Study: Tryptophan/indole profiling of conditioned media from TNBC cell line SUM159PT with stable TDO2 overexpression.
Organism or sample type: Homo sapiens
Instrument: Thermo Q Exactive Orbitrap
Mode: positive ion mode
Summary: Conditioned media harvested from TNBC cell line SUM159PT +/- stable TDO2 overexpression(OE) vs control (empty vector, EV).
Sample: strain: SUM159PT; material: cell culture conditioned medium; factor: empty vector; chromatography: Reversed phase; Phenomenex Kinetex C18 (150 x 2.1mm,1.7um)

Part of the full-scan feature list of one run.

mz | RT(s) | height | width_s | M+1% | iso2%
209.025 | 232 | 5.0e4 | 1 | - | -
84.057 | 233 | 5.6e5 | 2 | - | -
83.058 | 233 | 5.3e5 | 2 | - | -
94.545 | 233 | 3.5e5 | 7 | - | -
193.989 | 233 | 2.4e5 | 8 | - | -
254.915 | 233 | 2.3e5 | 8 | - | -
234.956 | 233 | 2.2e5 | 18 | - | -
286.905 | 233 | 1.8e5 | 5 | - | -
140.011 | 233 | 1.5e5 | 16 | - | -
303.883 | 233 | 1.5e5 | 5 | - | -
249.913 | 233 | 1.3e5 | 6 | - | -
354.840 | 233 | 1.2e5 | 6 | - | -
315.884 | 233 | 1.1e5 | 7 | - | -
102.037 | 233 | 9.8e4 | 7 | - | -
313.907 | 233 | 9.1e4 | 5 | - | -
326.937 | 233 | 8.1e4 | 12 | - | -
257.927 | 233 | 7.9e4 | 5 | - | -
85.067 | 233 | 7.8e4 | 8 | - | -
239.888 | 233 | 7.5e4 | 4 | - | -
124.978 | 233 | 6.9e4 | 3 | - | -
227.010 | 233 | 6.2e4 | 8 | - | -
125.956 | 233 | 6.1e4 | 4 | - | -
272.881 | 233 | 5.7e4 | 4 | - | -
169.088 | 233 | 5.5e4 | 3 | - | -
307.964 | 233 | 5.3e4 | 1 | - | -
175.953 | 233 | 4.4e4 | 2 | - | -
121.023 | 233 | 3.9e4 | 2 | - | -
285.909 | 233 | 7.3e4 | 6 | - | -
98.961 | 233 | 1.9e5 | 6 | - | -
116.962 | 233 | 7.8e4 | 8 | - | -
181.996 | 233 | 4.4e4 | 2 | - | -
184.485 | 234 | 8.6e4 | 5 | - | -
89.003 | 234 | 7.5e4 | 3 | - | -
207.501 | 234 | 6.3e4 | 5 | - | -
112.023 | 234 | 8.6e4 | 4 | - | -
109.026 | 234 | 7.8e4 | 4 | - | -
86.096 | 234 | 6.2e4 | 8 | - | -
191.978 | 234 | 5.8e4 | 4 | - | -
266.937 | 235 | 1.9e5 | 9 | - | -
189.979 | 235 | 1.1e5 | 7 | - | -
112.021 | 235 | 8.8e4 | 12 | - | -
130.050 | 235 | 8.7e4 | 7 | - | -
209.120 | 235 | 5.5e4 | 6 | - | -
156.997 | 235 | 4.5e4 | 6 | - | -
111.023 | 235 | 3.3e5 | 9 | - | -
182.978 | 235 | 8.3e4 | 4 | - | -
156.984 | 235 | 5.8e4 | 8 | - | -
153.959 | 235 | 5.0e4 | 2 | - | -
92.522 | 235 | 4.6e4 | 2 | - | -
120.015 | 235 | 6.2e4 | 7 | - | -
130.035 | 235 | 4.8e4 | 5 | - | -
155.003 | 236 | 7.7e4 | 3 | - | -
159.006 | 236 | 6.6e4 | 5 | - | -
247.467 | 236 | 6.4e4 | 4 | - | -
217.104 | 236 | 6.1e4 | 5 | - | -
261.465 | 236 | 6.0e4 | 4 | - | -
190.967 | 236 | 5.9e4 | 8 | - | -
275.959 | 236 | 5.3e4 | 5 | - | -
229.933 | 236 | 5.0e4 | 6 | - | -
258.975 | 236 | 3.8e4 | 3 | - | -
147.983 | 236 | 3.7e4 | 2 | - | -
116.030 | 236 | 3.6e4 | 3 | - | -
184.946 | 236 | 3.5e4 | 2 | - | -
112.062 | 236 | 3.4e4 | 2 | - | -
98.984 | 236 | 3.1e5 | 22 | - | -
250.960 | 236 | 7.5e4 | 7 | - | -
142.967 | 236 | 4.4e4 | 3 | - | -
194.985 | 236 | 4.2e4 | 4 | - | -
117.529 | 236 | 4.1e4 | 2 | - | -
176.996 | 237 | 5.0e4 | 4 | - | -
192.061 | 237 | 7.1e4 | 10 | - | -
209.025 | 237 | 4.6e4 | 4 | - | -
211.003 | 237 | 3.7e4 | 2 | - | -
154.971 | 237 | 3.6e4 | 2 | - | -
136.021 | 238 | 7.0e4 | 11 | - | -
126.536 | 238 | 5.8e4 | 2 | - | -
114.961 | 238 | 4.9e4 | 4 | - | -
193.999 | 238 | 4.1e4 | 7 | - | -
68.495 | 238 | 3.8e4 | 2 | - | -
175.957 | 238 | 3.0e4 | 3 | - | -
194.096 | 238 | 2.1e5 | 15 | - | -
181.996 | 238 | 4.8e4 | 5 | - | -
174.033 | 238 | 4.1e4 | 3 | - | -
112.062 | 239 | 4.2e4 | 2 | - | -
134.045 | 239 | 4.0e4 | 3 | - | -
91.504 | 239 | 4.3e5 | 4 | - | -
111.023 | 239 | 2.6e5 | 10 | - | -
110.525 | 239 | 5.6e4 | 3 | - | -
114.518 | 239 | 4.0e4 | 7 | - | -
115.968 | 239 | 3.5e4 | 1 | - | -
152.036 | 239 | 3.3e4 | 3 | - | -
133.033 | 240 | 9.4e4 | 2 | - | -
158.993 | 240 | 7.2e4 | 7 | - | -
391.283 | 240 | 4.2e4 | 3 | - | -
184.013 | 240 | 3.1e4 | 2 | - | -
99.513 | 241 | 5.1e5 | 2 | - | -
72.937 | 241 | 1.6e5 | 4 | - | -
77.043 | 241 | 3.9e4 | 3 | - | -
120.025 | 241 | 1.1e5 | 2 | - | -
132.035 | 242 | 2.5e5 | 5 | - | -
134.530 | 242 | 5.3e4 | 4 | - | -
91.504 | 242 | 4.1e5 | 4 | - | -
73.532 | 242 | 1.8e5 | 6 | - | -
132.102 | 242 | 1.6e5 | 4 | - | -
201.991 | 242 | 9.4e4 | 13 | - | -
131.118 | 242 | 8.3e4 | 4 | - | -
98.060 | 242 | 5.1e4 | 5 | - | -
164.136 | 242 | 5.0e4 | 6 | - | -
94.065 | 242 | 3.9e4 | 5 | - | -
142.086 | 242 | 3.5e4 | 5 | - | -
89.009 | 242 | 3.0e5 | 1 | - | -
191.978 | 242 | 4.5e4 | 3 | - | -
155.003 | 242 | 4.4e4 | 7 | - | -
100.039 | 242 | 4.0e4 | 4 | - | -
72.081 | 242 | 3.8e4 | 4 | - | -
117.028 | 243 | 2.7e5 | 6 | - | -
212.011 | 243 | 1.5e5 | 14 | - | -
113.959 | 243 | 1.1e5 | 16 | - | -
139.050 | 243 | 1.0e5 | 33 | - | -
182.977 | 243 | 9.4e4 | 5 | - | -
82.065 | 243 | 7.2e4 | 12 | - | -
214.003 | 243 | 7.1e4 | 2 | - | -
182.978 | 243 | 6.8e4 | 4 | - | -
227.011 | 243 | 6.7e4 | 3 | - | -
153.033 | 243 | 6.4e4 | 5 | - | -
95.047 | 243 | 5.8e4 | 7 | - | -
124.543 | 243 | 5.2e4 | 9 | - | -
117.529 | 243 | 5.0e4 | 2 | - | -
116.107 | 243 | 4.6e4 | 9 | - | -
142.123 | 243 | 4.4e4 | 5 | - | -
115.017 | 243 | 4.3e4 | 3 | - | -
238.462 | 243 | 3.9e4 | 3 | - | -
141.091 | 243 | 3.6e4 | 4 | - | -
96.961 | 243 | 2.5e5 | 7 | - | -
192.159 | 243 | 6.2e4 | 23 | - | -
113.007 | 243 | 5.6e4 | 4 | - | -
183.981 | 243 | 4.5e4 | 9 | - | -
124.044 | 243 | 4.2e4 | 15 | - | -
110.016 | 243 | 5.3e5 | 5 | - | -
94.545 | 243 | 3.4e5 | 8 | - | -
131.023 | 243 | 6.9e4 | 2 | - | -
235.972 | 243 | 4.5e4 | 3 | - | -
109.025 | 243 | 4.3e4 | 5 | - | -
118.065 | 243 | 4.1e4 | 6 | - | -
116.962 | 243 | 4.0e4 | 18 | - | -
154.984 | 244 | 3.4e5 | 5 | - | -
154.984 | 244 | 3.0e5 | 10 | - | -
138.991 | 244 | 1.5e5 | 3 | - | -
152.036 | 244 | 5.1e4 | 3 | - | -
185.023 | 244 | 4.8e4 | 11 | - | -
77.043 | 244 | 3.9e4 | 2 | - | -
185.115 | 244 | 3.0e5 | 22 | - | -
179.014 | 244 | 2.9e5 | 8 | - | -
96.961 | 244 | 2.8e5 | 2 | - | -
72.937 | 244 | 1.8e5 | 4 | - | -
123.049 | 244 | 1.5e5 | 3 | - | -
168.484 | 244 | 1.1e5 | 2 | - | -
211.003 | 244 | 9.4e4 | 4 | - | -
119.957 | 244 | 5.4e4 | 15 | - | -
114.961 | 244 | 4.6e4 | 13 | - | -
172.152 | 244 | 4.4e4 | 3 | - | -
190.967 | 244 | 4.2e4 | 2 | - | -
181.992 | 244 | 4.1e4 | 2 | - | -
115.095 | 244 | 3.8e4 | 6 | - | -
116.002 | 244 | 3.4e4 | 2 | - | -
170.977 | 244 | 4.2e4 | 13 | - | -
193.930 | 244 | 3.7e4 | 2 | - | -
91.504 | 245 | 2.6e5 | 2 | - | -
210.024 | 245 | 3.7e4 | 7 | - | -
242.034 | 245 | 8.6e4 | 8 | - | -
139.998 | 245 | 6.0e4 | 6 | - | -
321.987 | 246 | 2.9e5 | 12 | - | -
94.546 | 246 | 2.5e5 | 11 | - | -
96.961 | 246 | 2.2e5 | 1 | - | -
201.008 | 246 | 9.9e4 | 9 | - | -
182.993 | 246 | 6.1e4 | 3 | - | -
152.036 | 246 | 5.7e4 | 3 | - | -
217.954 | 246 | 4.1e4 | 8 | - | -
242.982 | 246 | 3.4e4 | 2 | - | -
357.448 | 246 | 7.0e4 | 6 | - | -
170.469 | 246 | 6.0e4 | 11 | - | -
359.937 | 246 | 4.1e4 | 2 | - | -
88.509 | 246 | 4.8e5 | 9 | - | -
138.991 | 246 | 1.6e5 | 9 | - | -
184.961 | 246 | 1.5e5 | 18 | - | -
73.532 | 246 | 1.4e5 | 7 | - | -
230.982 | 246 | 1.2e5 | 7 | - | -
299.912 | 246 | 8.8e4 | 10 | - | -
113.968 | 246 | 7.2e4 | 7 | - | -
192.990 | 246 | 7.0e4 | 17 | - | -
115.017 | 246 | 7.0e4 | 2 | - | -
113.007 | 246 | 6.7e4 | 2 | - | -
204.024 | 246 | 6.6e4 | 14 | - | -
477.832 | 246 | 5.9e4 | 12 | - | -
102.037 | 246 | 5.8e4 | 5 | - | -
184.485 | 246 | 4.6e4 | 5 | - | -
74.530 | 246 | 3.5e4 | 4 | - | -
255.231 | 246 | 3.4e4 | 3 | - | -
257.443 | 247 | 3.7e5 | 9 | - | -
110.017 | 247 | 3.4e5 | 5 | - | -
